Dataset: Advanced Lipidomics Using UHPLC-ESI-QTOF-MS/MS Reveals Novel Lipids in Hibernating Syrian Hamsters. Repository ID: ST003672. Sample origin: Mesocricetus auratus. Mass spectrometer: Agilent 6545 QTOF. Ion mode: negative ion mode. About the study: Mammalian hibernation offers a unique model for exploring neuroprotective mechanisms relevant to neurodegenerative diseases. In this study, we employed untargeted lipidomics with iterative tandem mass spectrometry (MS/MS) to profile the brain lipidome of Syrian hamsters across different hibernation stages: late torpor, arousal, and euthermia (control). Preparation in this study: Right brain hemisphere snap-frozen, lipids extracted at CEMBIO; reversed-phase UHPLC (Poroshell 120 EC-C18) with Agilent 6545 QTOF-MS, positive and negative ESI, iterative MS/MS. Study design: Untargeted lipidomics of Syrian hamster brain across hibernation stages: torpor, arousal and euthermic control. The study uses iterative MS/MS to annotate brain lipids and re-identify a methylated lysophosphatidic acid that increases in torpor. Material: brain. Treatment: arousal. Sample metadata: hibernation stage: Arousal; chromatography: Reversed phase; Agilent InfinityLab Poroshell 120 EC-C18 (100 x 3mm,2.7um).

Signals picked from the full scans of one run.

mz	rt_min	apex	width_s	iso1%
325.214	2.58	3.3e3	4	31
285.222	2.58	2.5e3	4	29
387.215	2.58	2.1e3	4	-
423.191	2.58	2.1e3	4	24
231.212	2.58	1.9e3	4	-
439.207	2.58	1.6e3	5	25
723.542	2.58	1.6e3	3	66
709.525	2.58	1.4e3	4	52
505.195	2.58	1.3e3	5	29
399.220	2.58	1.1e3	4	-
824.581	2.58	1.1e3	3	47
239.067	2.58	1.0e3	17	-
645.429	2.58	9.3e2	2	-
1037.679	2.58	9.1e2	2	74
461.222	2.58	9.1e2	4	-
449.191	2.58	8.5e2	4	-
880.568	2.59	2.3e3	3	52
502.294	2.59	1.3e3	4	38
480.314	2.59	1.3e3	4	-
962.570	2.59	1.2e3	3	54
368.246	2.59	9.5e2	4	-
391.224	2.59	9.0e2	5	-
674.303	2.59	7.8e2	4	-
491.238	2.60	1.7e3	5	37
428.338	2.60	1.6e3	5	31
410.234	2.60	1.4e3	5	-
521.210	2.60	1.3e3	5	-
299.258	2.60	1.2e3	11	29
592.301	2.60	1.0e3	4	-
713.246	2.60	9.2e2	6	-
636.349	2.61	5.8e3	4	32
542.291	2.61	1.9e3	4	49
609.179	2.61	8.8e2	6	-
718.351	2.62	2.1e3	5	37
297.243	2.62	1.9e3	7	22
800.356	2.62	8.2e2	4	54
337.274	2.64	8.5e2	5	-
526.293	2.65	3.0e3	4	33
1200.232	2.66	8.6e2	4	-
321.243	2.66	7.9e2	4	-
227.201	2.67	4.9e3	5	20
443.239	2.67	2.8e3	4	23
379.212	2.67	1.7e3	4	-
525.241	2.67	1.6e3	3	23
607.244	2.67	8.8e2	4	-
410.327	2.67	2.5e3	4	40
350.306	2.67	2.1e3	4	36
377.216	2.67	2.0e3	4	-
560.293	2.68	1.0e3	5	-
698.286	2.68	1.0e3	4	32
534.281	2.69	3.4e3	3	31
616.283	2.69	2.1e3	4	30
430.296	2.71	5.6e3	3	34
291.232	2.71	2.1e3	4	-
394.904	2.72	1.0e3	27	-
528.309	2.75	2.2e3	4	30
454.925	2.75	1.0e3	6	-
662.364	2.77	5.3e3	4	30
744.367	2.77	2.3e3	4	48
517.254	2.77	1.2e3	4	31
826.371	2.77	1.1e3	5	44
700.320	2.77	8.0e2	3	-
407.256	2.77	1.1e3	3	-
506.324	2.77	7.7e2	5	-
346.274	2.78	2.8e3	3	36
606.355	2.78	9.6e2	4	-
382.295	2.79	5.1e3	3	25
502.293	2.79	9.1e2	3	-
322.274	2.79	9.1e2	3	-
422.996	2.80	8.7e2	4	-
630.377	2.81	8.0e2	4	-
363.290	2.82	1.1e3	4	-
599.319	2.85	4.4e3	3	27
1006.009	2.85	1.4e3	21	-
664.281	2.85	1.1e3	4	39
642.299	2.86	4.6e3	4	36
724.302	2.86	2.0e3	4	42
586.290	2.86	1.3e3	4	34
434.980	2.86	1.0e3	27	-
436.976	2.86	8.9e2	23	-
668.293	2.86	8.1e2	4	-
576.269	2.87	8.0e2	5	-
806.305	2.87	1.6e3	4	29
396.901	2.87	1.1e3	25	-
500.275	2.87	9.2e2	4	32
305.215	2.89	1.6e3	17	29
546.280	2.89	1.0e3	5	-
524.299	2.90	4.2e3	4	35
285.263	2.90	2.1e3	2	-
110.007	2.90	1.1e3	26	-
575.257	2.90	9.8e2	3	-
411.251	2.91	4.4e3	4	24
433.272	2.91	2.8e3	4	27
655.421	2.91	1.8e3	3	33
610.312	2.91	1.6e3	4	40
493.254	2.91	1.4e3	4	32
427.230	2.91	1.2e3	4	-
692.315	2.91	1.2e3	4	41
429.228	2.91	8.5e2	4	40
398.898	2.91	8.4e2	13	-
401.239	2.91	7.8e2	22	-
341.305	2.92	2.8e3	4	29
160.934	2.92	1.1e3	23	-
169.983	2.92	9.1e2	18	-
437.290	2.94	4.7e3	3	29
223.020	2.94	1.0e3	14	-
437.246	2.94	9.4e2	6	-
429.013	2.94	8.2e2	8	-
421.276	2.95	8.1e2	3	-
387.274	2.96	1.5e3	3	-
309.222	2.96	1.4e3	4	30
446.962	2.96	8.8e2	26	-
375.275	2.97	1.0e3	4	-
470.938	2.97	1.3e3	23	-
511.016	2.98	1.1e3	23	-
188.959	2.98	1.1e3	6	-
403.231	2.98	8.2e2	5	-
387.252	2.99	4.0e3	4	29
469.254	2.99	1.2e3	5	-
551.256	2.99	7.8e2	4	-
468.942	3.00	1.2e3	36	-
351.290	3.00	9.1e2	4	-
405.227	3.00	7.9e2	5	-
469.026	3.02	1.0e3	14	-
374.959	3.03	9.5e2	10	-
407.316	3.05	1.5e3	4	32
285.221	3.05	9.0e2	3	-
313.078	3.06	5.7e3	3	25
297.047	3.06	1.8e3	3	-
165.041	3.06	1.5e3	3	-
600.289	3.06	1.0e3	5	-
395.263	3.06	8.7e2	5	-
149.009	3.06	8.2e2	3	-
340.209	3.07	2.4e3	5	-
305.216	3.07	2.3e3	3	-
471.334	3.07	1.7e3	59	-
407.282	3.07	1.2e3	9	-
321.242	3.07	1.2e3	4	-
819.455	3.07	1.1e3	3	-
594.485	3.07	1.0e3	4	54
623.236	3.07	9.8e2	6	47
861.465	3.07	9.5e2	4	66
457.195	3.07	8.8e2	4	-
643.182	3.07	8.3e2	5	-
533.455	3.07	6.2e3	3	35
615.458	3.07	5.0e3	3	41
1176.234	3.07	4.7e3	4	37
697.460	3.07	3.3e3	3	40
481.401	3.07	2.8e3	4	33
399.269	3.07	2.5e3	140	-
779.464	3.07	2.4e3	3	46
663.522	3.07	2.4e3	4	54
518.287	3.07	2.1e3	4	45
541.234	3.07	1.8e3	5	23
377.228	3.07	1.8e3	5	-
675.541	3.07	1.8e3	4	55
363.230	3.07	1.7e3	5	18
665.245	3.07	1.7e3	5	-
661.526	3.07	1.2e3	4	67
413.222	3.07	1.1e3	4	-
295.226	3.07	1.1e3	5	-
527.236	3.07	8.5e2	4	-
365.237	3.07	8.3e2	5	-
495.225	3.07	8.3e2	5	-
903.453	3.07	7.9e2	4	-
583.245	3.08	4.1e3	5	26
459.232	3.08	1.9e3	4	28
351.221	3.08	1.6e3	5	-
707.236	3.08	1.2e3	6	34
393.267	3.08	9.9e2	4	-
313.191	3.08	8.9e2	5	-
445.233	3.08	8.1e2	4	-
561.179	3.08	8.0e2	5	-
412.914	3.10	9.9e2	23	-
571.494	3.10	8.4e2	2	-
375.275	3.11	2.7e3	3	20
451.328	3.11	1.3e3	77	-
188.959	3.11	9.9e2	6	-
410.917	3.12	1.3e3	32	-
408.311	3.12	8.7e2	3	-
413.290	3.12	1.9e3	3	33
387.251	3.15	2.1e3	4	22
223.021	3.15	1.1e3	6	-
293.248	3.16	2.9e3	7	27
377.305	3.16	1.6e3	4	20
176.949	3.16	1.2e3	6	-
158.938	3.16	1.1e3	16	-
298.274	3.17	1.7e3	4	-
143.991	3.17	1.5e3	23	-
1006.009	3.17	1.1e3	8	33
347.011	3.17	1.9e3	9	-
387.025	3.18	1.8e3	35	-
669.457	3.19	1.1e3	5	45
200.892	3.20	1.3e3	53	-
438.394	3.20	9.2e2	3	-
172.957	3.20	7.9e2	7	-
544.301	3.21	4.3e3	4	30
626.304	3.21	2.4e3	4	32
451.282	3.21	2.0e3	3	23
708.307	3.21	1.3e3	4	35
570.295	3.21	8.7e2	3	-
351.290	3.22	1.5e3	4	26
790.310	3.22	9.0e2	4	-
408.919	3.22	1.8e3	30	-
580.531	3.22	9.2e2	2	50
733.251	3.23	9.1e2	8	-
406.923	3.24	9.1e2	27	-
521.241	3.25	1.1e3	6	-
649.252	3.25	1.0e3	7	-
485.247	3.26	2.6e3	5	36
582.377	3.26	1.9e3	4	37
567.250	3.26	1.8e3	6	33
471.249	3.26	1.7e3	5	24
789.484	3.26	1.4e3	4	42
483.210	3.26	1.1e3	5	-
280.061	3.26	1.0e3	3	-
388.249	3.26	9.6e2	6	-
587.194	3.26	9.5e2	7	37
401.207	3.26	9.0e2	4	-
461.229	3.26	8.3e2	6	-
381.174	3.26	8.1e2	5	-
341.202	3.26	7.7e2	8	-
609.261	3.27	4.5e3	7	28
389.245	3.27	3.4e3	6	26
279.748	3.27	2.4e3	4	-
913.496	3.27	1.6e3	4	48
971.726	3.27	1.6e3	3	75
889.724	3.27	1.5e3	3	53
620.500	3.27	1.5e3	5	49
1053.729	3.27	1.3e3	3	63
365.231	3.27	1.3e3	4	-
491.322	3.27	1.2e3	5	43
421.280	3.27	1.0e3	6	-
405.206	3.27	9.3e2	4	-
691.176	3.27	9.0e2	5	-
1135.731	3.27	8.4e2	3	63
955.486	3.27	7.9e2	5	60
281.921	3.27	4.5e3	3	-
689.538	3.27	4.1e3	5	50
279.468	3.27	4.0e3	5	-
831.495	3.27	4.0e3	3	45
507.417	3.27	3.9e3	5	35
403.245	3.27	3.5e3	5	22
366.226	3.27	3.4e3	5	24
377.236	3.27	3.4e3	6	30
281.883	3.27	3.0e3	3	-
701.557	3.27	2.8e3	5	53
347.257	3.27	2.3e3	6	28
687.541	3.27	2.0e3	5	52
691.262	3.27	1.6e3	7	-
553.251	3.27	1.3e3	5	33
439.238	3.27	1.3e3	5	-
341.269	3.27	1.3e3	4	-
321.240	3.27	1.3e3	5	-
419.284	3.27	1.3e3	5	-
421.208	3.27	1.1e3	6	31
391.252	3.27	1.0e3	5	37
871.487	3.27	1.0e3	4	50
707.481	3.27	1.0e3	4	67
635.254	3.27	8.4e2	6	-
369.240	3.27	8.1e2	7	-
448.230	3.28	1.0e3	4	-
569.246	3.28	9.8e2	6	-
499.263	3.29	9.6e2	5	-
423.057	3.30	1.1e3	3	-
635.502	3.31	3.4e3	3	41
717.504	3.31	1.6e3	3	60
799.508	3.31	9.6e2	3	-
463.324	3.31	8.1e2	2	-
425.053	3.31	8.0e2	4	-
685.519	3.31	7.8e2	2	-
495.270	3.32	3.9e3	4	24
429.247	3.32	3.3e3	3	32
439.259	3.32	1.4e3	3	-
416.242	3.32	1.2e3	3	-
739.554	3.32	1.1e3	4	68
1252.265	3.32	1.0e3	3	40
102.973	3.32	7.8e2	3	-
606.546	3.32	5.1e3	3	50
577.272	3.32	1.6e3	4	54
656.561	3.32	1.4e3	3	65
659.275	3.33	1.1e3	4	33
324.290	3.35	3.5e3	5	26
329.047	3.35	1.1e3	4	-
557.107	3.35	8.3e2	4	50
480.311	3.36	4.3e3	3	29
487.063	3.36	1.5e3	4	43
562.312	3.36	8.5e2	3	45
485.068	3.37	1.1e3	5	-
360.267	3.37	9.8e2	4	-
365.247	3.39	4.8e3	3	23
613.539	3.39	1.8e3	4	43
441.279	3.39	1.4e3	4	26
599.526	3.39	1.2e3	4	-
349.275	3.40	5.3e3	3	28
611.525	3.40	3.4e3	3	48
585.509	3.40	2.2e3	3	40
375.272	3.40	2.2e3	4	28
423.271	3.40	1.5e3	4	23
397.274	3.40	1.3e3	4	-
395.278	3.40	9.0e2	3	-
444.878	3.40	8.6e2	29	-
368.246	3.40	7.9e2	3	-
439.306	3.41	1.3e3	3	46
351.251	3.41	7.8e2	5	-
434.327	3.42	5.8e3	3	27
169.983	3.42	1.2e3	20	-
463.306	3.43	2.3e3	4	28
365.265	3.44	1.5e3	3	35
664.380	3.45	3.4e3	3	29
746.383	3.45	1.7e3	4	40
487.327	3.45	1.5e3	10	42
828.385	3.45	9.7e2	3	-
364.959	3.45	9.6e2	51	-
319.263	3.46	3.7e3	3	20
111.004	3.46	2.3e3	55	-
506.324	3.47	1.7e3	3	32
519.291	3.47	1.1e3	4	-
396.217	3.47	3.1e3	3	29
1006.009	3.48	1.2e3	11	37
469.006	3.49	1.0e3	8	-
442.881	3.50	8.2e2	25	-
309.270	3.51	5.1e3	8	10
297.279	3.52	9.8e2	16	-
585.509	3.52	6.1e3	5	37
423.271	3.52	5.3e3	5	22
291.200	3.52	4.8e3	5	19
223.023	3.52	1.3e3	3	-
277.184	3.53	5.8e3	5	19
413.234	3.53	5.3e3	4	28
395.278	3.53	4.1e3	4	-
644.315	3.53	4.0e3	4	30
305.215	3.53	3.9e3	4	20
396.280	3.53	2.0e3	3	-
374.275	3.53	1.9e3	4	-
726.318	3.53	1.9e3	4	43
326.187	3.53	1.9e3	8	-
449.258	3.53	1.7e3	4	37
808.322	3.53	1.5e3	3	27
707.545	3.53	1.5e3	3	39
468.281	3.53	1.4e3	16	-
424.272	3.53	1.2e3	6	-
427.306	3.53	1.2e3	5	-
459.237	3.53	1.0e3	6	-
394.282	3.53	1.0e3	4	-
351.251	3.53	1.0e3	5	-
355.283	3.53	9.7e2	5	-
440.285	3.53	9.6e2	5	-
659.546	3.53	8.9e2	3	50
599.525	3.54	5.5e3	3	41
397.274	3.54	5.0e3	4	-
613.541	3.54	3.9e3	4	43
409.242	3.54	3.7e3	4	25
391.232	3.54	3.6e3	4	34
422.274	3.54	2.6e3	5	-
409.277	3.54	2.5e3	6	-
667.532	3.54	2.4e3	3	41
293.176	3.54	2.4e3	7	22
319.230	3.54	2.0e3	5	22
297.153	3.54	1.8e3	7	-
265.147	3.54	1.5e3	5	-
355.267	3.54	1.4e3	3	-
588.307	3.54	9.0e2	3	-
666.297	3.54	8.7e2	4	48
421.282	3.54	7.8e2	4	-
608.393	3.55	2.1e3	4	34
507.353	3.55	1.0e3	10	-
441.277	3.56	1.7e3	6	-
239.066	3.56	1.0e3	31	-
435.287	3.57	3.0e3	3	27
471.275	3.57	1.5e3	8	-
223.020	3.57	1.3e3	8	-
282.956	3.57	1.3e3	34	-
439.306	3.58	1.5e3	3	39
405.249	3.59	9.7e2	8	-
102.974	3.59	9.1e2	11	-
556.340	3.59	8.8e2	4	34
373.308	3.60	1.6e3	4	30
377.305	3.62	1.4e3	4	-
397.294	3.62	1.2e3	4	-
588.327	3.64	1.4e3	4	-
200.892	3.64	1.1e3	36	-
670.330	3.64	1.0e3	4	-
178.944	3.65	9.4e2	29	-
158.938	3.66	1.3e3	44	-
401.287	3.67	8.8e2	3	-
375.290	3.68	1.7e3	3	-
391.261	3.68	1.5e3	3	-
110.007	3.68	1.3e3	33	-
449.287	3.69	8.5e2	4	-
242.176	3.72	5.5e3	3	16
160.934	3.72	1.1e3	23	-
157.123	3.72	2.2e3	3	-
192.971	3.72	8.9e2	12	-
396.217	3.73	5.9e3	4	27
239.059	3.74	5.7e3	2	24
165.040	3.74	4.1e3	3	-
399.322	3.74	2.6e3	4	25
297.047	3.74	2.3e3	3	32
224.028	3.74	1.9e3	3	-
